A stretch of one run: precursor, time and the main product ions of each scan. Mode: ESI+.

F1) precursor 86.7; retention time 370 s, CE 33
VS [50-100%]: m/z 87.0
M [5-20%]: m/z 86.0

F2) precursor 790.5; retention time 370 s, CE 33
VS [50-100%]: m/z 605.7
M [5-20%]: m/z 535.5
W [0-5%]: m/z 511.6; 603.6; 497.6

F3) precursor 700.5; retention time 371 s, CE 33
VS [50-100%]: m/z 683.6
S [20-50%]: m/z 429.3; 681.7; 682.8
M [5-20%]: m/z 357.3; 430.3
W [0-5%]: m/z 375.1; 519.6; 358.3; 681.0

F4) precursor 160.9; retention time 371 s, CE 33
VS [50-100%]: m/z 128.9
M [5-20%]: m/z 143.0; 144.1; 127.9
W [0-5%]: m/z 161.1; 142.2

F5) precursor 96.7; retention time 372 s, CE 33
VS [50-100%]: m/z 97.0
W [0-5%]: m/z 69.0

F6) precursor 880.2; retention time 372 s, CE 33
VS [50-100%]: m/z 579.7
S [20-50%]: m/z 607.8; 623.4; 861.5; 602.7; 605.8; 287.1; 601.7; 594.4
M [5-20%]: m/z 578.8; 607.0; 624.6; 659.6; 577.8; 833.5; 862.7; 625.7; 597.7; 604.8; 660.6; 600.5; 619.5; 844.7; 843.8; 843.1; 793.7; 551.5; 598.9

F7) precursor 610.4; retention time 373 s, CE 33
VS [50-100%]: m/z 313.4; 575.6; 337.4
M [5-20%]: m/z 593.7; 355.2; 263.4; 593.0
W [0-5%]: m/z 331.2; 245.4

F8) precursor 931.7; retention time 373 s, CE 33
VS [50-100%]: m/z 653.6
S [20-50%]: m/z 681.5; 654.6
M [5-20%]: m/z 682.5; 769.7; 491.4
W [0-5%]: m/z 519.4; 770.8; 405.3

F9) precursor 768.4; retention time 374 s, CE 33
VS [50-100%]: m/z 589.6
S [20-50%]: m/z 571.7
M [5-20%]: m/z 578.8; 311.3; 335.4; 733.4
W [0-5%]: m/z 463.4; 495.4; 337.5; 523.7; 491.6; 749.8; 309.3; 509.5; 521.6; 731.3; 748.9

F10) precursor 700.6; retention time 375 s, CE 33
VS [50-100%]: m/z 683.4
M [5-20%]: m/z 429.4; 357.4; 681.3
W [0-5%]: m/z 430.4

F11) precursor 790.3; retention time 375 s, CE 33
VS [50-100%]: m/z 605.6
W [0-5%]: m/z 603.7

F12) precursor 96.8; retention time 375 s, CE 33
VS [50-100%]: m/z 95.8; 97.0

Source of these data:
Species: Nicotiana tabacum
Material: leaf
Method: LC-MS positive ion mode, Thermo LTQ
Strain: White Burley
Study: M-CMV infected Nicotiana tabacum
Accession: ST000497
